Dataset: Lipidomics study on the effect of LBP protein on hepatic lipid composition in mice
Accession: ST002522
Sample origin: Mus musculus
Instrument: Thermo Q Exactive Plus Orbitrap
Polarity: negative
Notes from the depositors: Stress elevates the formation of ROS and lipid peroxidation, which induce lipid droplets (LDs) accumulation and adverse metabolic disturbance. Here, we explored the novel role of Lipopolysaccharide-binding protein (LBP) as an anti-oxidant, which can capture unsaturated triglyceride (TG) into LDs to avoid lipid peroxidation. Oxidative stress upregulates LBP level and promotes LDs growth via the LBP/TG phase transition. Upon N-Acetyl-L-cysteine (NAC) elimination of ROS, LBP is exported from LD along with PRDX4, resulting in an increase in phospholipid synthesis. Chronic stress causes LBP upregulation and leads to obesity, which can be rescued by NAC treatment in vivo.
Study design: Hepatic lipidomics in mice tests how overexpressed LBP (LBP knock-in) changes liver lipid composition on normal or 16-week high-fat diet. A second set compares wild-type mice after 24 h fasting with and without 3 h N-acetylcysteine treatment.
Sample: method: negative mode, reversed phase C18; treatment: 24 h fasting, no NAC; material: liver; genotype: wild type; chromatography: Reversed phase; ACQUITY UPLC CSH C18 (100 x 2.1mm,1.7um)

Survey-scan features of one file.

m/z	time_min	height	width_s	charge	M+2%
818.556	5.82	4.6e5	10	1	15
641.420	5.82	8.4e4	15	1	-
655.399	5.82	7.9e4	6	-	-
682.418	5.82	6.3e4	10	-	-
791.487	5.84	8.9e5	10	1	-
650.459	5.84	8.7e5	8	1	12
605.407	5.84	7.8e5	8	1	10
794.498	5.84	5.4e5	14	1	-
459.144	5.84	4.0e5	10	-	-
778.504	5.84	3.8e5	18	1	-
909.490	5.84	3.8e5	8	1	18
399.184	5.84	3.7e5	12	1	-
235.926	5.84	2.7e5	11	-	-
210.376	5.84	2.0e5	7	-	-
236.105	5.84	1.7e5	19	-	-
977.480	5.84	1.3e5	7	1	-
786.508	5.84	1.1e5	8	1	-
304.914	5.84	1.1e5	14	-	-
210.627	5.84	1.0e5	7	-	-
210.382	5.84	9.1e4	10	-	-
603.406	5.84	8.0e4	8	-	-
476.279	5.84	7.9e4	15	-	-
665.463	5.84	7.4e4	6	-	-
899.530	5.84	6.9e4	7	-	-
648.447	5.84	6.7e4	11	-	-
372.901	5.84	6.6e4	15	-	-
673.394	5.84	6.6e4	7	-	-
830.518	5.84	6.5e4	25	-	-
402.163	5.86	8.7e5	10	1	33
381.195	5.86	5.6e5	11	1	-
461.144	5.86	5.0e5	10	1	46
378.918	5.86	4.2e5	11	-	-
208.065	5.86	4.2e5	10	-	-
362.875	5.86	3.4e5	10	1	-
206.972	5.86	2.9e5	12	-	-
479.356	5.86	2.8e5	8	1	-
524.278	5.86	2.4e5	17	1	-
242.943	5.86	2.4e5	12	-	-
665.429	5.86	2.2e5	7	-	-
520.910	5.86	2.2e5	11	-	-
917.541	5.86	2.2e5	8	1	27
624.404	5.86	2.1e5	8	-	-
412.192	5.86	2.0e5	12	1	-
639.539	5.86	1.9e5	7	-	-
474.362	5.86	1.7e5	7	-	-
229.937	5.86	1.7e5	8	-	-
401.272	5.86	1.6e5	7	-	-
375.272	5.86	1.5e5	10	-	-
325.184	5.86	1.3e5	10	-	-
339.200	5.86	1.3e5	8	-	-
804.520	5.86	1.3e5	12	1	-
362.941	5.86	1.2e5	11	-	-
311.169	5.86	1.2e5	11	-	-
440.889	5.86	1.1e5	10	-	-
664.462	5.86	1.0e5	7	-	-
311.201	5.86	1.0e5	15	-	-
233.930	5.86	1.0e5	8	-	-
736.520	5.86	9.7e4	8	1	-
746.498	5.86	8.5e4	14	1	-
371.901	5.86	8.4e4	10	-	-
351.252	5.86	8.0e4	7	-	-
439.888	5.86	7.8e4	12	-	-
1045.466	5.86	7.8e4	8	1	-
693.495	5.86	7.8e4	7	-	-
353.200	5.86	7.7e4	11	-	-
495.221	5.86	7.6e4	7	-	-
536.389	5.86	7.6e4	22	-	-
616.462	5.86	7.4e4	10	-	-
815.487	5.86	7.3e4	10	-	-
829.503	5.86	7.1e4	6	-	-
402.885	5.86	6.8e4	8	-	-
288.936	5.86	6.2e4	8	-	-
926.526	5.86	6.0e4	22	-	-
445.150	5.86	5.8e4	7	-	-
426.193	5.86	5.7e4	8	-	-
316.948	5.89	4.2e5	12	-	-
248.961	5.89	3.5e5	12	-	-
458.145	5.89	3.3e5	10	-	-
452.923	5.89	3.3e5	11	1	-
232.931	5.89	3.2e5	8	1	-
446.906	5.89	3.1e5	14	-	-
384.935	5.89	3.0e5	11	-	-
455.146	5.89	2.9e5	10	1	68
460.145	5.89	2.8e5	10	-	-
299.919	5.89	2.8e5	8	-	-
243.062	5.89	2.7e5	14	-	-
390.870	5.89	2.7e5	10	-	-
901.546	5.89	2.6e5	7	1	21
310.931	5.89	2.5e5	11	-	-
538.185	5.89	1.7e5	8	-	-
692.620	5.89	1.7e5	14	1	-
582.881	5.89	1.5e5	11	-	-
500.278	5.89	1.4e5	14	1	-
451.177	5.89	1.4e5	10	1	-
418.158	5.89	1.4e5	10	1	45
377.273	5.89	1.4e5	11	-	-
588.899	5.89	1.3e5	10	-	-
650.868	5.89	1.1e5	10	-	-
530.868	5.89	1.0e5	8	-	-
539.188	5.89	9.9e4	7	-	-
576.865	5.89	9.5e4	11	-	-
462.879	5.89	9.3e4	10	-	-
394.891	5.89	9.3e4	10	-	-
226.966	5.89	9.2e4	10	-	-
464.878	5.89	9.0e4	10	-	-
694.635	5.89	8.6e4	15	-	-
279.039	5.89	8.4e4	15	-	-
328.904	5.89	8.3e4	15	-	-
398.886	5.89	7.2e4	10	-	-
400.909	5.89	6.9e4	10	-	-
598.855	5.89	6.7e4	8	-	-
393.893	5.89	6.6e4	8	-	-
400.170	5.89	6.6e4	6	-	-
730.504	5.89	6.2e4	6	-	-
884.563	5.89	5.9e4	39	-	-
289.068	5.89	5.7e4	11	-	-
779.485	5.91	4.2e5	7	1	-
796.512	5.91	3.1e5	8	1	-
514.893	5.91	2.9e5	12	-	-
842.553	5.91	2.4e5	18	1	-
741.470	5.91	2.0e5	10	1	-
396.891	5.91	1.7e5	12	-	-
508.876	5.91	1.2e5	11	-	-
309.174	5.91	1.1e5	11	-	-
301.226	5.91	9.7e4	8	-	-
468.897	5.91	8.5e4	14	-	-
536.884	5.91	7.2e4	15	-	-
338.197	5.91	6.5e4	16	-	-
329.270	5.91	6.5e4	8	-	-
643.417	5.91	6.2e4	15	-	-
692.469	5.93	6.8e5	7	1	13
676.474	5.93	2.6e5	8	1	-
572.436	5.93	1.8e5	10	1	-
294.179	5.93	1.7e5	25	-	-
762.507	5.93	1.0e5	11	1	-
935.506	5.93	8.2e4	5	-	-
473.283	5.93	6.6e4	15	-	-
826.561	5.93	6.1e4	33	-	-
718.485	5.96	2.3e5	4	-	-
309.280	5.96	2.2e5	11	1	-
496.213	5.96	1.7e5	8	-	-
407.210	5.96	1.7e5	8	-	-
487.160	5.96	1.3e5	7	-	-
844.568	5.96	7.8e4	26	1	-
438.208	5.96	7.0e4	12	-	-
301.218	5.96	6.6e4	26	-	-
454.203	5.98	2.6e5	11	1	-
1075.583	5.98	2.4e5	7	1	29
1000.616	5.98	1.2e5	7	1	-
1029.593	5.98	1.1e5	8	1	-
772.513	5.98	1.0e5	12	-	-
425.200	5.98	1.0e5	8	-	-
702.490	5.98	9.5e4	5	-	-
204.633	5.98	7.6e4	7	-	-
481.161	5.98	7.5e4	8	-	-
484.161	5.98	6.7e4	8	-	-
485.160	5.98	6.7e4	7	-	-
609.401	5.98	6.6e4	14	-	-
486.161	5.98	6.2e4	5	-	-
204.376	6.00	3.2e5	8	2	-
1021.466	6.00	2.2e5	11	1	-
204.627	6.00	1.7e5	8	-	-
816.540	6.00	1.5e5	19	-	-
204.382	6.00	1.4e5	7	-	-
770.499	6.00	1.3e5	11	1	-
1089.452	6.00	1.3e5	8	1	-
947.460	6.00	1.1e5	11	1	-
1015.449	6.00	1.1e5	8	1	-
1637.015	6.00	9.4e4	4	-	-
917.426	6.00	9.1e4	8	-	-
682.591	6.00	8.4e4	18	1	-
591.449	6.00	7.0e4	7	-	-
677.434	6.00	6.0e4	8	-	-
953.479	6.02	3.4e5	12	1	19
579.390	6.02	1.1e5	11	1	-
754.504	6.02	9.4e4	12	-	-
902.477	6.02	7.3e4	7	-	-
1083.437	6.02	6.3e4	7	-	-
916.421	6.02	6.0e4	10	-	-
814.525	6.05	6.3e4	26	1	-
619.310	6.07	3.3e5	7	1	16
459.327	6.07	1.8e5	10	1	-
573.320	6.07	1.1e5	8	1	-
855.505	6.07	7.4e4	11	-	-
822.527	6.07	6.7e4	26	-	-
403.158	6.07	6.4e4	23	-	-
730.503	6.07	6.0e4	7	-	-
522.323	6.07	5.7e4	6	-	-
381.174	6.09	2.1e5	58	-	-
858.552	6.09	1.2e5	14	1	-
672.450	6.09	8.3e4	7	1	-
379.158	6.12	2.4e5	76	-	-
355.158	6.12	1.6e5	73	-	-
790.567	6.14	8.2e5	8	1	18
651.448	6.14	7.7e4	10	1	-
832.538	6.16	3.6e5	8	1	18
900.527	6.16	1.1e5	7	-	-
743.487	6.19	3.9e5	14	1	13
426.172	6.19	7.7e4	65	-	-
607.422	6.19	6.5e4	8	1	-
